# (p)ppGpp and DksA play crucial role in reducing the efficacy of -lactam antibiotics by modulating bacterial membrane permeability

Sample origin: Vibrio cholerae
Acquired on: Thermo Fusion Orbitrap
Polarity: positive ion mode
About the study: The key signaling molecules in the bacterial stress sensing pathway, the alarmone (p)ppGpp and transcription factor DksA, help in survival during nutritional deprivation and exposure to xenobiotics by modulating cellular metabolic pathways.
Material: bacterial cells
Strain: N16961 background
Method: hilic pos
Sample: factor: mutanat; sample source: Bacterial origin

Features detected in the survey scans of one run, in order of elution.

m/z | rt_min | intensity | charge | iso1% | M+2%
215.1254 | 21.25 | 6.5e3 | - | - | -
627.4924 | 21.25 | 5.6e3 | - | - | -
680.3980 | 21.25 | 5.1e3 | - | - | -
436.6347 | 21.25 | 4.7e3 | - | - | -
198.1601 | 21.28 | 8.9e3 | - | - | -
246.1601 | 21.31 | 6.4e3 | - | - | -
112.0758 | 21.31 | 5.4e3 | - | - | -
649.4578 | 21.31 | 5.4e3 | - | - | -
111.0554 | 21.31 | 4.6e3 | - | - | -
690.5071 | 21.31 | 4.5e3 | - | - | -
674.4064 | 21.34 | 5.6e3 | - | - | -
378.6810 | 21.34 | 4.9e3 | - | - | -
659.4402 | 21.37 | 5.9e3 | - | - | -
538.1627 | 21.37 | 5.6e3 | - | - | -
557.5543 | 21.37 | 5.5e3 | - | - | -
871.4808 | 21.37 | 5.0e3 | - | - | -
192.1383 | 21.40 | 1.4e4 | - | - | -
203.0810 | 21.40 | 5.6e3 | - | - | -
111.0918 | 21.40 | 4.7e3 | - | - | -
286.2378 | 21.40 | 4.6e3 | - | - | -
403.6970 | 21.43 | 5.7e3 | - | - | -
144.1213 | 21.43 | 5.5e3 | - | - | -
203.0856 | 21.46 | 5.9e3 | - | - | -
766.3092 | 21.46 | 5.6e3 | - | - | -
388.7315 | 21.46 | 5.3e3 | - | - | -
72.0809 | 21.46 | 5.2e3 | - | - | -
232.1445 | 21.46 | 4.8e3 | - | - | -
115.0867 | 21.46 | 4.7e3 | - | - | -
157.1336 | 21.46 | 4.6e3 | - | - | -
494.5661 | 21.49 | 5.4e3 | - | - | -
750.3360 | 21.49 | 5.2e3 | - | - | -
306.2720 | 21.49 | 4.9e3 | - | - | -
329.1725 | 21.49 | 4.5e3 | - | - | -
429.2403 | 21.49 | 4.4e3 | - | - | -
178.1227 | 21.52 | 3.6e4 | 1 | 11 | -
331.7618 | 21.52 | 5.4e3 | - | - | -
230.8101 | 21.52 | 4.8e3 | - | - | -
78.9558 | 21.55 | 5.8e3 | - | - | -
332.3313 | 21.55 | 4.8e3 | - | - | -
682.4871 | 21.55 | 4.6e3 | - | - | -
752.3327 | 21.55 | 4.4e3 | - | - | -
347.3157 | 21.57 | 6.2e3 | - | - | -
226.1590 | 21.57 | 5.5e3 | - | - | -
525.2808 | 21.57 | 5.1e3 | - | - | -
538.5937 | 21.57 | 4.8e3 | - | - | -
228.8130 | 21.57 | 4.6e3 | - | - | -
403.1108 | 21.60 | 5.6e3 | - | - | -
361.9814 | 21.60 | 5.2e3 | - | - | -
197.8733 | 21.63 | 6.6e3 | - | - | -
134.0635 | 21.63 | 6.0e3 | - | - | -
190.8233 | 21.63 | 5.6e3 | - | - | -
680.3975 | 21.63 | 5.1e3 | - | - | -
308.7666 | 21.66 | 5.8e3 | - | - | -
364.3422 | 21.66 | 4.8e3 | - | - | -
819.3632 | 21.69 | 6.3e3 | - | - | -
407.6917 | 21.69 | 4.4e3 | - | - | -
101.1074 | 21.72 | 6.5e3 | - | - | -
512.5640 | 21.72 | 5.1e3 | - | - | -
540.4470 | 21.72 | 4.5e3 | - | - | -
330.9487 | 21.78 | 5.1e3 | - | - | -
523.6009 | 21.81 | 4.5e3 | - | - | -
968.2148 | 21.81 | 4.4e3 | - | - | -
178.1339 | 21.84 | 1.3e4 | - | - | -
217.1071 | 21.87 | 5.1e3 | - | - | -
510.3273 | 21.87 | 5.0e3 | - | - | -
706.3535 | 21.90 | 4.9e3 | - | - | -
273.1672 | 21.90 | 4.9e3 | - | - | -
299.0541 | 21.90 | 4.6e3 | - | - | -
390.7289 | 21.93 | 5.9e3 | - | - | -
400.6706 | 21.93 | 4.4e3 | - | - | -
184.1445 | 21.96 | 4.3e4 | - | - | -
357.2403 | 21.96 | 6.2e3 | - | - | -
848.5539 | 21.96 | 6.2e3 | - | - | -
773.8581 | 21.96 | 5.7e3 | - | - | -
800.7788 | 21.96 | 5.6e3 | - | - | -
524.5437 | 21.96 | 5.4e3 | - | - | -
839.6045 | 21.96 | 5.1e3 | - | - | -
557.5542 | 21.96 | 5.1e3 | - | - | -
347.3157 | 21.96 | 5.0e3 | - | - | -
888.4155 | 21.96 | 4.9e3 | - | - | -
823.7054 | 21.96 | 4.6e3 | - | - | -
143.1180 | 21.99 | 5.3e4 | - | - | -
314.7988 | 21.99 | 5.5e3 | - | - | -
403.6970 | 21.99 | 4.9e3 | - | - | -
133.0860 | 21.99 | 4.9e3 | - | - | -
780.8104 | 21.99 | 4.7e3 | - | - | -
846.5567 | 22.02 | 5.2e3 | - | - | -
351.3299 | 22.02 | 5.1e3 | - | - | -
137.1074 | 22.05 | 5.0e3 | - | - | -
137.9436 | 22.05 | 4.8e3 | - | - | -
964.2197 | 22.05 | 4.5e3 | - | - | -
951.2037 | 22.05 | 4.5e3 | - | - | -
525.2809 | 22.08 | 5.1e3 | - | - | -
128.1435 | 22.11 | 1.6e4 | - | - | -
770.3044 | 22.11 | 4.8e3 | - | - | -
532.5325 | 22.14 | 5.5e3 | - | - | -
364.3423 | 22.14 | 5.4e3 | - | - | -
659.4401 | 22.14 | 5.3e3 | - | - | -
813.7194 | 22.14 | 4.4e3 | - | - | -
766.3093 | 22.17 | 4.9e3 | - | - | -
